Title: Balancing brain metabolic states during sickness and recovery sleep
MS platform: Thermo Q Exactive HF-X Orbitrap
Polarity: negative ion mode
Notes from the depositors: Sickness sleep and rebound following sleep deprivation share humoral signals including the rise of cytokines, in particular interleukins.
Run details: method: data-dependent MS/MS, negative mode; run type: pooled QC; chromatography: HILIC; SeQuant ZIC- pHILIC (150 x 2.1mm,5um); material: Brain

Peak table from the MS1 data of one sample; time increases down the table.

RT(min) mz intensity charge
15.49 115.076 6.1e6 -
15.49 157.123 5.3e6 -
15.49 93.034 5.2e6 -
15.49 129.092 2.7e6 -
15.50 219.175 4.1e6 -
15.50 84.009 2.3e6 -
15.52 93.001 1.1e6 -
15.53 138.019 4.0e6 -
15.53 174.937 1.0e6 -
15.53 151.040 1.0e6 -
15.53 174.961 9.7e5 1
15.54 96.969 2.3e6 -
15.54 134.047 1.4e6 -
15.54 102.056 9.5e5 -
15.54 234.936 7.0e5 -
15.57 89.024 2.6e6 -
15.57 171.139 2.0e6 -
15.57 166.993 1.6e6 -
15.59 116.928 6.7e6 -
15.59 101.061 5.0e6 -
15.59 196.938 1.6e6 -
15.59 93.001 1.1e6 -
15.60 138.019 4.2e6 -
15.63 115.076 5.8e6 -
15.63 78.959 3.9e6 -
15.63 112.051 2.8e6 -
15.63 176.961 1.5e6 -
15.65 94.980 5.4e6 -
15.65 93.034 5.2e6 -
15.65 157.123 5.1e6 -
15.65 219.175 4.2e6 -
15.65 143.108 4.0e6 -
15.65 94.990 2.9e6 -
15.65 129.092 2.9e6 -
15.66 91.022 6.7e6 -
15.67 93.001 1.1e6 -
15.67 117.928 8.8e5 -
15.67 174.962 7.4e5 -
15.70 174.975 8.2e5 -
15.72 115.076 5.8e6 -
15.72 548.866 2.9e6 1
15.72 724.832 8.1e5 -
15.73 100.985 1.5e6 -
15.73 144.975 7.3e5 -
15.74 138.019 4.2e6 -
15.74 372.902 3.8e6 1
15.74 174.938 7.5e5 -
15.74 746.814 6.6e5 -
15.76 570.848 1.5e6 -
15.79 394.884 2.6e6 -
15.79 592.831 1.3e6 -
15.80 121.029 4.9e6 -
15.80 219.175 4.0e6 -
15.80 416.866 3.1e6 -
15.80 438.848 2.4e6 -
15.80 636.795 1.1e6 -
15.80 614.813 1.0e6 -
15.80 427.857 6.1e5 -
15.82 228.932 5.0e6 -
15.82 94.990 2.8e6 -
15.82 460.830 1.5e6 -
15.82 392.858 7.2e5 -
15.82 478.841 6.0e5 -
15.82 359.872 5.9e5 -
15.83 258.913 4.3e6 -
15.83 324.885 2.3e6 -
15.83 456.831 7.6e5 -
15.83 467.821 6.9e5 -
15.83 291.899 6.9e5 -
15.83 403.848 6.5e5 -
15.83 174.975 5.7e5 -
15.83 535.794 5.5e5 -
15.85 166.957 3.8e6 -
15.85 80.012 1.4e6 -
15.85 388.858 1.1e6 -
15.85 335.876 8.4e5 -
15.85 146.966 6.8e5 -
15.85 531.795 5.7e5 -
15.85 366.863 5.5e5 -
15.86 346.866 1.4e6 -
15.86 399.849 1.3e6 -
15.86 505.813 1.1e6 -
15.86 194.906 9.3e5 -
15.88 143.108 3.7e6 -
15.88 206.950 1.9e6 -
15.88 452.831 1.4e6 -
15.88 558.795 1.3e6 -
15.88 419.845 1.2e6 -
15.88 472.827 1.1e6 -
15.88 525.809 9.1e5 -
15.88 117.928 9.0e5 -
15.89 96.969 2.0e6 -
15.89 611.778 7.5e5 -
15.91 373.867 2.8e6 1
15.91 112.051 2.5e6 -
15.91 320.885 1.2e6 -
15.91 664.760 8.2e5 -
15.91 287.899 6.3e5 -
15.92 115.076 5.7e6 -
15.92 121.029 4.7e6 -
15.92 138.019 4.0e6 -
15.92 393.863 3.2e6 1
15.92 78.959 3.2e6 -
15.92 426.849 2.9e6 1
15.92 446.845 2.3e6 -
15.92 479.831 2.2e6 1
15.92 638.778 1.3e6 1
15.92 631.774 6.6e5 -
15.92 770.725 5.6e5 -
15.94 143.108 3.8e6 -
15.94 340.881 1.8e6 -
15.94 585.796 1.5e6 1
15.94 470.841 1.4e6 -
15.94 536.813 1.3e6 -
15.94 691.761 1.2e6 -
15.94 605.792 1.1e6 -
15.94 552.810 1.1e6 -
15.94 658.775 9.7e5 -
15.94 744.744 9.0e5 -
15.94 499.828 8.6e5 -
15.94 711.757 7.9e5 -
15.95 236.931 3.7e6 -
15.95 665.779 1.5e6 1
15.95 736.082 6.1e5 -
15.96 80.012 3.6e6 -
15.96 700.761 6.1e5 -
15.98 347.885 7.1e6 -
15.98 91.022 7.0e6 -
15.98 258.913 6.2e6 -
15.98 367.882 6.2e6 -
15.98 157.123 5.2e6 -
15.98 612.797 3.4e6 1
15.98 506.832 2.9e6 -
15.98 579.811 1.8e6 1
15.98 559.814 1.4e6 1
15.98 546.825 1.2e6 -
15.98 632.793 1.1e6 -
15.98 521.823 1.1e6 -
15.98 314.900 8.1e5 -
15.98 532.814 7.3e5 -
15.98 526.828 7.3e5 -
15.99 206.950 6.4e6 1
15.99 440.860 5.4e6 1
15.99 218.920 4.3e6 -
15.99 78.959 3.2e6 -
15.99 73.029 3.2e6 -
15.99 94.990 3.0e6 -
15.99 89.024 2.9e6 1
15.99 312.914 2.8e6 1
15.99 272.922 2.6e6 -
15.99 364.877 2.0e6 -
15.99 430.849 1.8e6 -
15.99 718.762 1.7e6 -
15.99 685.775 1.3e6 1
15.99 824.726 1.2e6 1
15.99 280.921 1.0e6 -
15.99 738.758 8.7e5 -
15.99 348.387 7.7e5 -
15.99 453.850 6.6e5 -
15.99 401.369 6.2e5 -
16.01 112.051 2.8e6 -
16.01 85.029 1.8e6 -
16.01 298.905 1.7e6 -
16.01 484.850 7.2e5 -
16.01 771.404 5.5e5 3
16.02 96.988 6.7e6 -
16.02 145.983 1.7e6 -
16.02 202.952 8.2e5 -
16.04 80.012 4.1e6 -
16.04 124.001 9.4e5 -
16.04 342.895 6.3e5 -
16.04 246.942 5.5e5 -
16.05 116.959 1.8e6 -
16.05 166.993 1.6e6 -
16.06 145.979 5.5e5 -
16.06 587.798 5.4e5 -
16.06 620.784 5.4e5 -
16.08 178.934 2.6e6 -
16.08 408.855 1.6e6 -
16.08 487.818 8.7e5 -
16.09 355.872 1.3e6 -
16.09 375.869 9.7e5 -
16.09 401.850 9.1e5 -
16.09 434.836 9.1e5 -
16.09 381.854 8.5e5 -
16.09 628.771 6.3e5 -
16.10 310.877 4.7e6 1
16.10 416.842 3.8e6 1
16.10 350.870 3.6e6 -
16.10 456.834 1.1e6 -
16.10 522.806 8.2e5 -
16.10 363.860 6.4e5 -
16.10 442.823 6.1e5 -
16.10 454.833 5.7e5 -
16.12 93.034 5.2e6 -
16.12 143.108 3.9e6 -
16.12 424.829 7.5e5 -
16.12 380.851 7.5e5 -
16.12 288.895 7.4e5 -
16.12 446.823 6.9e5 -
16.12 538.780 5.6e5 -
16.12 409.837 5.6e5 -
16.12 340.858 5.5e5 -
16.13 212.912 5.5e6 -
16.13 128.035 4.5e6 -
16.13 260.879 4.1e6 -
16.13 72.970 2.4e6 -
16.13 432.815 2.0e6 -
16.13 274.887 1.6e6 -
16.13 472.808 8.0e5 -
16.15 178.934 4.4e6 -
16.15 326.851 3.1e6 -
16.15 366.844 2.0e6 -
16.16 182.931 6.6e6 1
16.16 129.092 2.9e6 -
16.16 200.942 2.1e6 -
16.16 234.894 1.8e6 -
16.16 448.789 1.5e6 -
16.16 382.818 1.4e6 -
16.16 156.952 1.3e6 -
16.16 140.939 6.6e5 -
16.16 304.869 6.0e5 -
16.16 244.931 5.9e5 -
16.16 296.895 5.6e5 -
16.17 342.825 2.8e6 -
16.17 464.763 1.1e6 -
16.17 262.878 8.0e5 -
16.17 161.957 6.5e5 -
16.19 398.791 1.5e6 -
16.19 290.861 1.2e6 -
16.19 344.823 5.4e5 -
16.20 162.947 3.5e6 -
16.20 320.843 1.4e6 -
16.20 93.001 1.2e6 -
16.20 194.908 1.1e6 -
16.20 480.737 1.0e6 -
16.22 276.853 4.9e6 1
16.22 121.029 4.6e6 -
16.22 358.799 3.2e6 1
16.22 414.766 1.7e6 -
16.23 238.859 6.6e6 -
16.23 292.827 6.1e6 -
16.23 416.764 5.5e5 -
16.25 87.045 3.7e6 -
16.25 496.711 1.2e6 -
16.26 260.905 4.9e6 1
16.26 121.029 4.6e6 -
16.26 112.052 2.9e6 -
16.26 312.869 1.6e6 -
16.26 254.872 9.8e5 -
16.27 156.913 1.5e6 -
16.27 74.968 7.1e5 -
16.27 438.771 5.5e5 -
16.29 118.958 4.8e6 -
16.29 250.868 3.0e6 -
16.29 73.029 3.0e6 -
16.29 430.740 2.5e6 1
16.29 216.916 2.4e6 -
16.29 298.861 2.0e6 -
16.29 210.882 7.5e5 -
16.29 172.926 7.4e5 -
16.29 183.965 7.1e5 -
16.29 612.642 6.6e5 -
16.29 240.857 5.8e5 -
16.30 374.773 5.3e6 1
16.30 336.817 5.2e6 1
16.30 512.685 1.8e6 -
16.30 177.931 1.4e6 -
16.30 398.818 8.2e5 -
16.30 474.729 8.0e5 -
16.32 121.029 4.8e6 -
16.32 84.009 2.2e6 -
16.32 306.835 1.8e6 -
16.32 436.773 1.5e6 -
16.32 141.974 1.1e6 -
16.32 119.002 8.2e5 -
16.33 214.911 1.2e6 -
16.33 432.738 1.1e6 -
16.34 87.045 3.9e6 -
16.34 350.825 1.1e6 -
16.34 514.683 1.0e6 -
16.36 219.175 4.3e6 -
16.36 138.020 4.0e6 -
16.36 143.108 3.9e6 -
16.36 73.029 2.9e6 -
16.36 388.781 1.2e6 -
16.36 526.693 6.1e5 -
16.37 134.047 1.6e6 -
16.37 444.747 6.5e5 -
16.38 101.061 4.7e6 -
16.41 84.009 2.0e6 -
16.43 138.020 3.9e6 -
16.44 94.981 5.2e6 -
16.44 93.035 5.2e6 -
16.44 73.029 2.9e6 -
16.44 129.092 2.9e6 -
16.44 94.990 2.3e6 -
16.44 115.040 1.0e6 -
16.46 89.024 2.1e6 -
16.48 502.744 8.0e5 1
16.48 174.953 6.2e5 -
16.50 116.929 6.1e6 -
16.50 94.990 2.2e6 -
16.50 464.788 1.3e6 -
16.50 194.906 5.6e5 -
16.51 290.861 7.0e5 -
16.53 128.035 4.6e6 -
16.53 138.020 3.9e6 -
16.53 129.092 2.9e6 -
16.53 94.990 2.5e6 -
16.53 196.939 2.1e6 -
16.53 426.832 1.5e6 -
16.53 234.894 7.6e5 -
16.53 448.814 7.3e5 -
16.53 174.952 7.1e5 -
16.56 94.990 2.6e6 -
16.56 96.970 1.9e6 -
16.56 174.937 7.0e5 -
16.57 89.024 2.0e6 -
16.57 388.876 1.5e6 -
16.57 602.797 6.4e5 -
16.59 176.961 1.3e6 -
16.59 85.029 9.9e5 -
16.60 116.928 5.9e6 -
16.60 410.858 1.0e6 -
16.60 174.975 7.2e5 -
16.61 564.841 1.1e6 -
16.63 138.020 4.2e6 -
16.63 78.959 3.2e6 -
16.63 166.994 1.7e6 -
16.63 174.961 8.6e5 1
16.63 586.823 6.8e5 -
16.64 115.076 5.9e6 -
16.64 175.960 1.2e6 -
16.65 93.034 5.3e6 -
16.65 94.981 5.3e6 -
16.65 157.123 5.2e6 -
16.65 121.029 4.8e6 -
16.65 143.108 4.0e6 -
16.65 196.938 3.9e6 -
16.65 96.970 2.1e6 -
16.65 176.961 1.5e6 -
16.67 116.928 6.5e6 -
16.67 128.035 4.8e6 -
16.67 219.175 4.2e6 -
16.67 84.009 2.2e6 -
16.67 93.001 1.1e6 -
16.68 174.952 8.2e5 -
16.70 112.052 3.0e6 -
16.71 115.076 5.7e6 -
16.71 179.056 8.4e5 -
16.73 121.029 4.9e6 -
16.73 174.952 9.5e5 -
16.73 174.938 7.7e5 -
16.74 138.020 4.3e6 -
16.74 372.902 2.1e6 -
16.74 96.969 2.0e6 -
16.74 102.056 8.6e5 -
16.78 166.994 1.7e6 -
16.80 219.175 4.2e6 -
16.80 94.990 2.8e6 -
16.81 214.937 1.1e6 -
16.82 174.975 7.4e5 -
16.84 116.928 6.4e6 -
16.84 121.029 4.8e6 -
16.84 219.175 4.0e6 -
16.87 78.959 3.1e6 -
16.87 174.937 7.0e5 -
16.88 128.035 5.0e6 -
16.88 134.047 1.5e6 -
16.90 86.975 6.7e6 -
16.91 143.108 4.2e6 -
16.92 101.061 4.9e6 -
16.92 73.029 3.1e6 -
16.92 96.969 2.0e6 -
16.92 166.994 1.7e6 1
16.92 93.001 1.3e6 -
16.94 112.051 2.8e6 -
16.97 166.994 1.7e6 1
16.99 219.175 4.2e6 -
17.02 143.108 4.1e6 -
17.04 116.928 6.7e6 -
17.04 115.076 5.9e6 -
17.04 157.123 5.1e6 -
17.04 96.969 2.0e6 -
17.04 93.001 1.2e6 -
17.05 93.034 5.5e6 -
17.05 121.029 5.3e6 -
17.05 94.980 5.1e6 -
17.05 84.009 2.1e6 -
17.05 89.024 1.9e6 -
17.05 174.975 6.9e5 -
17.07 129.092 3.0e6 -
17.07 166.994 1.7e6 -
17.07 115.040 1.1e6 -
17.08 176.961 1.3e6 -
17.09 128.035 4.8e6 -
17.09 78.959 3.2e6 -
17.09 94.990 2.5e6 -
17.11 174.938 7.3e5 -
